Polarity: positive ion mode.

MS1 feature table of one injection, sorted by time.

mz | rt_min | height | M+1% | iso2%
536.517 | 16.91 | 4.1e1 | - | -
215.128 | 16.91 | 3.1e1 | - | -
498.497 | 16.91 | 2.1e1 | - | -
638.654 | 16.92 | 4.6e1 | - | -
642.595 | 16.92 | 3.3e1 | - | -
522.512 | 16.92 | 2.9e1 | - | -
551.531 | 16.92 | 2.6e1 | - | -
691.694 | 16.92 | 1.6e1 | - | -
440.939 | 16.92 | 1.0e1 | - | -
602.567 | 16.93 | 4.2e1 | - | -
534.508 | 16.93 | 3.1e1 | - | -
651.661 | 16.93 | 3.0e1 | - | -
551.544 | 16.93 | 2.4e1 | - | -
523.505 | 16.93 | 2.3e1 | - | -
680.693 | 16.93 | 2.2e1 | - | -
637.660 | 16.93 | 2.1e1 | - | -
136.022 | 16.93 | 1.1e1 | - | -
497.499 | 16.93 | 1.0e1 | - | -
546.495 | 16.94 | 2.5e1 | - | -
186.145 | 16.94 | 1.7e1 | - | -
517.442 | 16.94 | 1.4e1 | - | -
111.020 | 16.94 | 1.4e1 | - | -
623.627 | 16.95 | 4.3e1 | - | -
215.124 | 16.95 | 3.0e1 | - | -
539.532 | 16.95 | 2.8e1 | - | -
686.676 | 16.95 | 2.6e1 | - | -
482.471 | 16.95 | 2.1e1 | - | -
677.687 | 16.95 | 2.0e1 | - | -
362.936 | 16.95 | 1.8e1 | - | -
652.668 | 16.95 | 4.1e1 | - | -
666.690 | 16.95 | 3.1e1 | - | -
393.299 | 16.95 | 2.9e1 | - | -
535.493 | 16.95 | 2.4e1 | - | -
519.458 | 16.95 | 1.7e1 | - | -
157.085 | 16.95 | 1.0e1 | - | -
577.546 | 16.96 | 3.2e1 | - | -
102.129 | 16.96 | 3.2e1 | - | -
672.655 | 16.96 | 3.0e1 | - | -
614.553 | 16.96 | 2.9e1 | - | -
633.624 | 16.96 | 2.5e1 | - | -
716.706 | 16.96 | 1.8e1 | - | -
654.587 | 16.96 | 1.7e1 | - | -
575.518 | 16.97 | 2.8e1 | - | -
494.468 | 16.97 | 2.2e1 | - | -
326.877 | 16.97 | 1.5e1 | - | -
385.294 | 16.97 | 9.8e0 | - | -
339.007 | 16.98 | 1.8e1 | - | -
506.474 | 16.98 | 1.6e1 | - | -
530.473 | 16.98 | 1.4e1 | - | -
779.520 | 16.98 | 1.0e1 | - | -
677.682 | 16.99 | 3.9e1 | - | -
561.511 | 16.99 | 2.5e1 | - | -
558.501 | 16.99 | 2.1e1 | - | -
555.555 | 16.99 | 2.1e1 | - | -
273.167 | 17.00 | 3.9e1 | - | -
391.286 | 17.00 | 2.9e1 | - | -
193.157 | 17.00 | 2.5e1 | - | -
615.557 | 17.00 | 2.0e1 | - | -
186.150 | 17.00 | 1.5e1 | - | -
175.153 | 17.00 | 1.5e1 | - | -
609.616 | 17.01 | 3.3e1 | - | -
597.606 | 17.01 | 2.5e1 | - | -
304.306 | 17.01 | 1.3e1 | - | -
607.597 | 17.02 | 4.5e1 | - | -
548.513 | 17.02 | 4.1e1 | - | -
656.622 | 17.02 | 2.7e1 | - | -
542.567 | 17.02 | 2.3e1 | - | -
523.499 | 17.02 | 2.0e1 | - | -
136.025 | 17.02 | 1.7e1 | - | -
703.676 | 17.02 | 1.5e1 | - | -
508.950 | 17.02 | 1.4e1 | - | -
715.689 | 17.02 | 1.2e1 | - | -
573.512 | 17.03 | 3.4e1 | - | -
600.552 | 17.03 | 3.3e1 | - | -
642.611 | 17.03 | 3.0e1 | - | -
627.547 | 17.03 | 2.3e1 | - | -
585.505 | 17.03 | 1.9e1 | - | -
521.484 | 17.03 | 1.8e1 | - | -
355.278 | 17.03 | 1.6e1 | - | -
730.737 | 17.03 | 1.4e1 | - | -
111.016 | 17.03 | 1.1e1 | - | -
438.402 | 17.03 | 1.1e1 | - | -
583.602 | 17.04 | 3.4e1 | - | -
549.522 | 17.04 | 2.9e1 | - | -
508.492 | 17.04 | 2.8e1 | - | -
691.677 | 17.04 | 2.7e1 | - | -
399.309 | 17.04 | 2.6e1 | - | -
653.679 | 17.04 | 2.4e1 | - | -
718.730 | 17.04 | 2.2e1 | - | -
509.482 | 17.04 | 2.1e1 | - | -
515.371 | 17.04 | 2.0e1 | - | -
480.463 | 17.04 | 1.1e1 | - | -
621.609 | 17.05 | 4.8e1 | - | -
663.654 | 17.05 | 3.6e1 | - | -
182.194 | 17.05 | 3.4e1 | - | -
615.566 | 17.05 | 3.0e1 | - | -
730.721 | 17.05 | 3.0e1 | - | -
601.547 | 17.05 | 2.8e1 | - | -
365.884 | 17.05 | 1.2e1 | - | -
635.630 | 17.06 | 4.9e1 | - | -
588.545 | 17.06 | 4.7e1 | - | -
692.706 | 17.06 | 4.1e1 | - | -
534.500 | 17.06 | 3.8e1 | - | -
551.535 | 17.06 | 3.7e1 | - | -
716.703 | 17.06 | 2.3e1 | - | -
484.477 | 17.06 | 2.0e1 | - | -
545.481 | 17.06 | 1.8e1 | - | -
641.582 | 17.06 | 1.5e1 | - | -
637.640 | 17.06 | 4.6e1 | - | -
540.547 | 17.06 | 4.1e1 | - | -
420.319 | 17.06 | 3.8e1 | - | -
617.580 | 17.06 | 3.4e1 | - | -
512.520 | 17.06 | 2.7e1 | 52 | -
537.918 | 17.06 | 1.7e1 | - | -
607.611 | 17.07 | 4.9e1 | - | -
633.608 | 17.07 | 4.2e1 | - | -
524.521 | 17.07 | 3.9e1 | - | -
706.722 | 17.07 | 3.9e1 | - | -
577.545 | 17.07 | 3.7e1 | - | -
539.534 | 17.07 | 2.8e1 | - | -
802.813 | 17.07 | 1.2e1 | - | -
623.634 | 17.08 | 4.4e1 | - | -
690.693 | 17.08 | 4.0e1 | - | -
614.572 | 17.08 | 3.7e1 | - | -
684.646 | 17.08 | 3.1e1 | - | -
631.605 | 17.08 | 3.1e1 | - | -
533.487 | 17.08 | 2.4e1 | - | -
744.739 | 17.08 | 2.4e1 | - | -
217.107 | 17.08 | 2.3e1 | - | -
557.590 | 17.08 | 1.5e1 | - | -
519.455 | 17.08 | 1.5e1 | - | -
443.327 | 17.09 | 4.8e1 | - | -
595.604 | 17.09 | 4.7e1 | - | -
679.697 | 17.09 | 3.4e1 | - | -
747.519 | 17.09 | 2.9e1 | - | -
714.682 | 17.09 | 2.3e1 | - | -
326.884 | 17.09 | 2.0e1 | - | -
626.660 | 17.09 | 1.8e1 | - | -
570.481 | 17.10 | 2.7e1 | - | -
1104.758 | 17.10 | 2.4e1 | - | -
482.463 | 17.10 | 2.3e1 | - | -
643.599 | 17.10 | 1.7e1 | - | -
275.168 | 17.10 | 1.3e1 | - | -
548.521 | 17.11 | 5.2e1 | - | -
537.512 | 17.11 | 3.4e1 | - | -
569.573 | 17.11 | 2.9e1 | - | -
677.679 | 17.11 | 2.8e1 | - | -
535.504 | 17.11 | 2.3e1 | - | -
629.579 | 17.11 | 2.0e1 | - | -
530.847 | 17.11 | 1.6e1 | - | -
540.555 | 17.12 | 5.0e1 | - | -
581.586 | 17.12 | 4.5e1 | - | -
601.538 | 17.12 | 3.3e1 | - | -
496.486 | 17.12 | 3.2e1 | - | -
684.637 | 17.12 | 2.9e1 | - | -
673.640 | 17.12 | 2.6e1 | - | -
707.725 | 17.12 | 2.2e1 | - | -
420.325 | 17.12 | 5.0e1 | - | -
273.166 | 17.12 | 4.9e1 | - | -
609.616 | 17.12 | 4.7e1 | - | -
547.493 | 17.12 | 3.6e1 | - | -
215.124 | 17.12 | 3.3e1 | - | -
689.675 | 17.12 | 2.7e1 | - | -
525.512 | 17.12 | 2.6e1 | - | -
718.715 | 17.12 | 2.5e1 | - | -
686.197 | 17.12 | 2.4e1 | - | -
507.471 | 17.12 | 1.2e1 | - | -
112.088 | 17.12 | 1.1e1 | - | -
658.620 | 17.13 | 5.0e1 | 52 | -
684.203 | 17.13 | 4.4e1 | - | -
553.544 | 17.13 | 4.0e1 | - | -
656.617 | 17.13 | 4.0e1 | - | -
700.677 | 17.13 | 3.4e1 | - | -
687.662 | 17.13 | 3.3e1 | - | -
661.639 | 17.13 | 2.7e1 | - | -
498.506 | 17.13 | 2.6e1 | - | -
471.332 | 17.13 | 2.4e1 | - | -
742.722 | 17.13 | 1.6e1 | - | -
652.666 | 17.14 | 5.3e1 | 51 | -
672.645 | 17.14 | 5.1e1 | - | -
680.685 | 17.14 | 3.3e1 | - | -
686.667 | 17.14 | 3.3e1 | - | -
760.757 | 17.14 | 2.4e1 | - | -
701.694 | 17.14 | 2.3e1 | - | -
450.399 | 17.14 | 1.6e1 | - | -
585.496 | 17.14 | 1.3e1 | - | -
466.446 | 17.14 | 1.3e1 | - | -
704.697 | 17.15 | 4.7e1 | - | -
469.922 | 17.15 | 3.7e1 | - | -
575.410 | 17.15 | 2.7e1 | - | -
523.494 | 17.15 | 2.3e1 | - | -
634.885 | 17.15 | 2.2e1 | - | -
217.110 | 17.15 | 1.8e1 | - | -
462.851 | 17.15 | 1.5e1 | - | -
782.740 | 17.15 | 1.5e1 | - | -
136.023 | 17.15 | 1.4e1 | - | -
695.497 | 17.15 | 1.3e1 | - | -
522.501 | 17.16 | 4.8e1 | - | -
692.697 | 17.16 | 4.5e1 | - | -
628.578 | 17.16 | 3.6e1 | - | -
